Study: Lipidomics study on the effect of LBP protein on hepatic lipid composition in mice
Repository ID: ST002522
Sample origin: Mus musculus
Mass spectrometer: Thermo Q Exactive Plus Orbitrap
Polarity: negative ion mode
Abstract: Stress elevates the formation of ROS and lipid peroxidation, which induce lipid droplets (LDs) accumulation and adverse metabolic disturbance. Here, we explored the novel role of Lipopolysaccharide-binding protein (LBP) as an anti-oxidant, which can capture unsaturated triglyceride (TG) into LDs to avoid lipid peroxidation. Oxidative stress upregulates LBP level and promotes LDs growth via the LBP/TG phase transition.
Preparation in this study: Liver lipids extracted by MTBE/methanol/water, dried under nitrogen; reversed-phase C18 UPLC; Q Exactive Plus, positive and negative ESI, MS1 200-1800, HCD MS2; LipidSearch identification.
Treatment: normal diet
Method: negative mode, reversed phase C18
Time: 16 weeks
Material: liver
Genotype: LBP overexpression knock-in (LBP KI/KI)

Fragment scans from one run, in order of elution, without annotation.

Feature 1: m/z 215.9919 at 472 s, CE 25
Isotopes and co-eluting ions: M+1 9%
strong (>30%): 215.9914
weak (<5%): 144.0072

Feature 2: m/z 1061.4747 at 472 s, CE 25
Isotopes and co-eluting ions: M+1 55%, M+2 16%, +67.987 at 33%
strong (>30%): 857.5135
medium (5-30%): 241.0104 255.2307 303.2299 330.9787 391.2234 398.9657 553.2755
weak (<5%): 136.1424 152.9937 182.0663 262.9912 282.1028 297.0374 334.0553 352.9446 490.9491 601.2768

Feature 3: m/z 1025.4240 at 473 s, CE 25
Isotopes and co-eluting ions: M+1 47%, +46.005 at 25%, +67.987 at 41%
strong (>30%): 294.9282 312.9405 326.9185 362.9156 386.9768 625.2003 647.1941 657.1912 673.2020 957.4378
medium (5-30%): 94.1116 120.0529 502.8630 594.1130

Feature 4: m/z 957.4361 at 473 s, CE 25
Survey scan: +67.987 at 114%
strong (>30%): 96.9587 312.9395 326.9202 386.9770 625.2031 657.1954 673.2056 957.4312
medium (5-30%): 110.9272 126.9037 210.0259 368.9644 418.9672 802.6699

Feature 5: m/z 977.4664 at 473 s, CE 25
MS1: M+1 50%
strong (>30%): 857.5137
medium (5-30%): 92.0855 98.9245 106.1115 241.0103 255.2302 263.0010 268.1768 303.2305 391.2253 406.9793 857.3496

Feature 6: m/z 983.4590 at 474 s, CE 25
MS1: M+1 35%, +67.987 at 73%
strong (>30%): 857.5110
medium (5-30%): 145.0998 190.8798 232.1487 241.0103 255.2299 303.2285 607.2745 651.2233 673.2081 740.6539

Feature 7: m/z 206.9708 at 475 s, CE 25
strong (>30%): 162.9810 206.9709
medium (5-30%): 118.9912
weak (<5%): 121.0278 139.0047 161.0435 163.1112 164.8940

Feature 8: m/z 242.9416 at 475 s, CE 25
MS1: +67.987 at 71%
strong (>30%): 174.9542
medium (5-30%): 146.9593
weak (<5%): 110.0228 181.1222 189.0062 200.0540 225.1479

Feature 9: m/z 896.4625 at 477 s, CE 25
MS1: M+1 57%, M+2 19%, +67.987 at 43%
strong (>30%): 253.2158 327.2306 760.4887
medium (5-30%): 110.9295 112.9841 192.8933 196.0364 202.1149 234.8917 283.2409 450.2592 518.2434 828.4705
weak (<5%): 203.7614 410.9408 589.5706

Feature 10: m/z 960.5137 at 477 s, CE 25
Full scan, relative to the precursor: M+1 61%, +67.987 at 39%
strong (>30%): 112.9839
medium (5-30%): 180.9709
weak (<5%): 230.8528 892.4490

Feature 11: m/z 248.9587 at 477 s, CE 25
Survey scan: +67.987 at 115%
strong (>30%): 112.9838
medium (5-30%): 180.9105
weak (<5%): 136.9075 180.9714 196.1440 246.0400

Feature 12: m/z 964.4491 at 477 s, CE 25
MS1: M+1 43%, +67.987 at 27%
strong (>30%): 112.9840 253.2156 327.2295 760.4832 828.4716
medium (5-30%): 283.2416 298.9753 409.9772

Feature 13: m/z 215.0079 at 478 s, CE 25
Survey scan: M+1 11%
strong (>30%): 215.0079
weak (<5%): 215.0468 215.0574

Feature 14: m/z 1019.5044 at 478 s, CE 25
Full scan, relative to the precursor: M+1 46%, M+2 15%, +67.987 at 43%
strong (>30%): 883.5304
medium (5-30%): 241.0099 281.2465 303.2301 417.2406 579.2946
weak (<5%): 110.9353 145.9177 152.9937 222.9997 297.0361 439.2184 565.0641 575.5323 601.2661 635.7127

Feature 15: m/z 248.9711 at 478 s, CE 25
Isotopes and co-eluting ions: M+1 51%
strong (>30%): 112.9838 248.9714
medium (5-30%): 180.9102
weak (<5%): 76.0313 154.9713

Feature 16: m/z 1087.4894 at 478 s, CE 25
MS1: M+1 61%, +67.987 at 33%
strong (>30%): 883.5310
medium (5-30%): 241.0096 262.9917 281.2463 303.2323 330.9789 398.9653 417.2399 579.2900
weak (<5%): 222.9973 576.9059

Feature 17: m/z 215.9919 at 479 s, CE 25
strong (>30%): 215.9915
weak (<5%): 144.0070

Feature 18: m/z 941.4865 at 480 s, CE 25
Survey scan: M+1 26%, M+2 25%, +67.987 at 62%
strong (>30%): 883.5302
medium (5-30%): 79.9914 110.9371 132.9200 281.2462 303.2310 391.2216 506.5726 579.2901 804.4666 805.4778 873.4727

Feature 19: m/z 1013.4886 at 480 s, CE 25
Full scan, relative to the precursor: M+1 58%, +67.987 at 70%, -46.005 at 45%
strong (>30%): 398.9966 417.0088
medium (5-30%): 195.1631 209.1403 215.1242 236.9467 355.8443 449.1902 657.2316 681.2532 879.5081

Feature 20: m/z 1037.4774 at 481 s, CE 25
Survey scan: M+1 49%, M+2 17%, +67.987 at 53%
strong (>30%): 833.5137
medium (5-30%): 241.0102 255.2313 279.2318 330.9799 391.2234 398.9643
weak (<5%): 197.2255 262.9933 268.2563 553.2773 833.3726

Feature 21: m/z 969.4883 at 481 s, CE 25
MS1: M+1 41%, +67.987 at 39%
strong (>30%): 833.5134
medium (5-30%): 241.0102 255.2308 279.2319 391.2230 553.2767
weak (<5%): 129.0939 152.9939 223.0002 297.0362 315.0468 415.2234 505.3767 571.2849 577.2779 632.5660 664.7129 901.4924

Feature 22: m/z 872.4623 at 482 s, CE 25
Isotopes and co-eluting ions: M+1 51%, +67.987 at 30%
strong (>30%): 804.4756
medium (5-30%): 152.9943 255.2306 262.0080 303.2323 391.2227 518.2454 566.2473 717.4462 872.4749
weak (<5%): 110.9284 130.8604 192.9870 253.0395 276.7795 357.3034 430.9081 479.2112

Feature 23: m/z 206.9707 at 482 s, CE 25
strong (>30%): 162.9810 206.9709
medium (5-30%): 118.9911
weak (<5%): 109.0628 121.0275 161.0439 163.1105 164.8941

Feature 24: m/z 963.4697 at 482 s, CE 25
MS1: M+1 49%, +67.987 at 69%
strong (>30%): 417.0089
medium (5-30%): 93.8659 129.8317 149.8926 236.9454 254.9577 342.9707 398.9966 404.8116 447.1843 609.2305 633.2254 655.2370 679.2371

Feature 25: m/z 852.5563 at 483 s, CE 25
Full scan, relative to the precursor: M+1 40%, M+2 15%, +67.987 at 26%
strong (>30%): 125.0952 171.1008 201.1115 255.2311
medium (5-30%): 157.1215 168.0410 187.0956 224.0672 480.3065 634.4077 664.4128
weak (<5%): 78.9571 185.1157 199.1315 254.7553 340.2119 462.2965 601.5689

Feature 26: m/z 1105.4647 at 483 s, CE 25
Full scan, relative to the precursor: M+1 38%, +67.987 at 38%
strong (>30%): 398.9647 833.5137
medium (5-30%): 102.0359 108.9650 109.0767 134.9566 215.0523 241.0082 258.0243 262.9973 279.2293 330.9775 391.2218 412.4131 466.9554 542.4573 700.4741 1082.4530

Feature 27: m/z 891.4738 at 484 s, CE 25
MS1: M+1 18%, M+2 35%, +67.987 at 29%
strong (>30%): 833.5127
medium (5-30%): 101.0130 110.9334 241.0110 255.2307 279.2315 391.2227 470.0750 504.2543 891.4628

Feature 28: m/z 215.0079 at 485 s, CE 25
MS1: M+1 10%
strong (>30%): 215.0079
weak (<5%): 215.0469 215.0570 215.1267

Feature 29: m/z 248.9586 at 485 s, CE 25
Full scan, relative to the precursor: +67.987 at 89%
strong (>30%): 112.9839
medium (5-30%): 180.9105
weak (<5%): 136.9081 141.0210 154.9722

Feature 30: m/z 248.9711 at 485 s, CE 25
strong (>30%): 112.9839 248.9714
medium (5-30%): 180.9106
weak (<5%): 136.9082 152.9164 162.1525 174.0040

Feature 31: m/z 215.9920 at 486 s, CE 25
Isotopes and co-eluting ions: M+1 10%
strong (>30%): 215.9914
weak (<5%): 144.0073

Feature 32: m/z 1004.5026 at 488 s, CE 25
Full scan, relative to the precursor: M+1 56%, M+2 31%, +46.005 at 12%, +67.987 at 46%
strong (>30%): 112.9838
medium (5-30%): 180.9717 248.9589
weak (<5%): 110.9300 118.1374 180.8975 194.9265 248.8984 376.6993

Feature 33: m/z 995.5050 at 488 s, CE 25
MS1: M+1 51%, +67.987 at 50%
strong (>30%): 859.5283
medium (5-30%): 102.9552 241.0103 279.2313 281.2469 417.2377 579.2940
weak (<5%): 95.9839 123.9970 152.9939 553.2699

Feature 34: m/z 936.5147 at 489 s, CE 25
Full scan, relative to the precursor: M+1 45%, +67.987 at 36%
strong (>30%): 112.9838
medium (5-30%): 180.9718
weak (<5%): 129.9741 279.2309 326.7484 754.9374 781.3234 845.1297 860.7169 894.0781

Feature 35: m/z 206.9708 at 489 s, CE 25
strong (>30%): 162.9810 206.9710
medium (5-30%): 118.9912
weak (<5%): 121.0276 160.9459 163.1117 164.8935

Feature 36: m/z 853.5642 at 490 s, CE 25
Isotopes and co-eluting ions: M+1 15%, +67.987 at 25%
strong (>30%): 96.9583 279.2305 280.2344 303.2302 304.2344 305.2379 793.5455
medium (5-30%): 108.0023 110.9192 161.9023 229.7839 281.2376 306.2407 308.0935 334.2092 545.1346 792.5419

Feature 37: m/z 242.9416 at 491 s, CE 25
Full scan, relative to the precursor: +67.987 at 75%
strong (>30%): 174.9542
medium (5-30%): 146.9593
weak (<5%): 110.0230 125.0959 144.8942 180.1387 200.0545 225.1110 225.1477

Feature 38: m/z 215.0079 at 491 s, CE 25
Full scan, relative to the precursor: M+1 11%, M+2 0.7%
strong (>30%): 215.0079
weak (<5%): 215.0469 215.0572

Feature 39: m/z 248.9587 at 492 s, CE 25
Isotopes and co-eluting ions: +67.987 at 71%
strong (>30%): 112.9839
medium (5-30%): 180.9102
weak (<5%): 77.8775 79.8838 136.9082 192.1343 197.2127

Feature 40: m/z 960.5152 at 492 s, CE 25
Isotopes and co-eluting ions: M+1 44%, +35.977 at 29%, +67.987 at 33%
strong (>30%): 112.9838
medium (5-30%): 180.9710
weak (<5%): 352.0985 444.9234 612.7680 888.4133

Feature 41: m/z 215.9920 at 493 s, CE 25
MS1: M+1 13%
strong (>30%): 215.9915
weak (<5%): 144.0073

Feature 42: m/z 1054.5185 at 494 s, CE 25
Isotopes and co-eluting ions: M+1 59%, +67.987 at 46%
strong (>30%): 112.9839
medium (5-30%): 110.9294 180.9711 259.7847 322.3535 539.1044 570.2031

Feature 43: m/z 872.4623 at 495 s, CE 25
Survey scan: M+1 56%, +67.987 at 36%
strong (>30%): 303.2313 736.4869
medium (5-30%): 112.9840 253.2152 303.2698 450.2604 804.4834
weak (<5%): 116.0220 152.9942 196.0374 259.2417 269.2493 339.3390 518.2466 829.5286

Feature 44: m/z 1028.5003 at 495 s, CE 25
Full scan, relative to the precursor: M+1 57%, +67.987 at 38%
strong (>30%): 112.9838
medium (5-30%): 180.9705 411.8376 415.8752
weak (<5%): 131.1252

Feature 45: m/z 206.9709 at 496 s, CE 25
strong (>30%): 162.9810 206.9709
medium (5-30%): 118.9912
weak (<5%): 121.0277 139.0000 161.0436 163.0751 164.8940

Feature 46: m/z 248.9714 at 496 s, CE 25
strong (>30%): 112.9838 248.9713
medium (5-30%): 180.9107
weak (<5%): 84.0013 106.9789 136.9082 154.9720 198.9186 218.2265 219.1253

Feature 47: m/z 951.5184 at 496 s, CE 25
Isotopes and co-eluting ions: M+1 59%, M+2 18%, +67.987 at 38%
strong (>30%): 883.5324
medium (5-30%): 102.9549 241.0110 283.2625 301.2151 419.2556 581.3051
weak (<5%): 91.9389 93.0904 110.9275 144.8900 152.9939 275.6979 426.9192

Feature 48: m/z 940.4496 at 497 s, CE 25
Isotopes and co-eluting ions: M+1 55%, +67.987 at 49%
strong (>30%): 112.9837 303.2303 736.4882
medium (5-30%): 105.8831 253.2150 260.8854 804.4719 898.0101

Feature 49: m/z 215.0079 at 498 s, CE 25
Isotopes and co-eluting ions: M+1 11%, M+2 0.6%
strong (>30%): 215.0079
weak (<5%): 215.0468 215.0570

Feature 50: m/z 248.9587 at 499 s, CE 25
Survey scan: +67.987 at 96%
strong (>30%): 112.9838
medium (5-30%): 180.9105
weak (<5%): 109.0673 127.9235 136.9081 152.9159 199.8203 205.0866

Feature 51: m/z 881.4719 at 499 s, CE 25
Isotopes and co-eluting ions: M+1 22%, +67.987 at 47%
strong (>30%): 279.2309 745.4979
medium (5-30%): 152.9940 255.2314 803.2003
weak (<5%): 97.0124 144.8854 168.0403 517.8638 601.0581 605.3989 726.2588 772.4124

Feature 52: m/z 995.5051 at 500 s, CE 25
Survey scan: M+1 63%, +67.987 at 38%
strong (>30%): 859.5283
medium (5-30%): 241.0101 255.2312 305.2464 391.2238 553.2776
weak (<5%): 77.9265 113.1470 152.9942 271.1614 279.2303

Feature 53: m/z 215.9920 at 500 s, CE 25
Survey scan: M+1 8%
strong (>30%): 215.9919
weak (<5%): 144.0072

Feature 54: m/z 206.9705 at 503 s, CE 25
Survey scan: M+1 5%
strong (>30%): 162.9809 206.9707
medium (5-30%): 118.9912
weak (<5%): 121.0277 161.0433 164.8935

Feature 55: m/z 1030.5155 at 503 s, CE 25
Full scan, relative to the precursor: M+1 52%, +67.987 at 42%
strong (>30%): 112.9837
medium (5-30%): 180.9707 248.8976
weak (<5%): 77.1014 92.9183 110.9295 136.9076 180.8967 186.8021 248.9578 351.7667 747.1816 802.1107

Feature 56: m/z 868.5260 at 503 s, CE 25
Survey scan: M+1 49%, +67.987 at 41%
strong (>30%): 112.9837
weak (<5%): 135.1022 163.9381 241.0017

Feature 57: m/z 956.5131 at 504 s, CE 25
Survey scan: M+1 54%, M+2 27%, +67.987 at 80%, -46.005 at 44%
strong (>30%): 146.9593 174.9541
weak (<5%): 118.9646 168.0427

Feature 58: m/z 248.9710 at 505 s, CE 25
strong (>30%): 112.9837 248.9711
medium (5-30%): 180.9103
weak (<5%): 136.9078 154.9723

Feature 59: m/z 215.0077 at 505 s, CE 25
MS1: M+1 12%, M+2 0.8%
strong (>30%): 215.0077
weak (<5%): 214.9591 215.0464 215.0571 215.1263

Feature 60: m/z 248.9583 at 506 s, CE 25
strong (>30%): 112.9838
medium (5-30%): 180.9105
weak (<5%): 109.8729 110.9244 136.9074 154.9728 198.9210
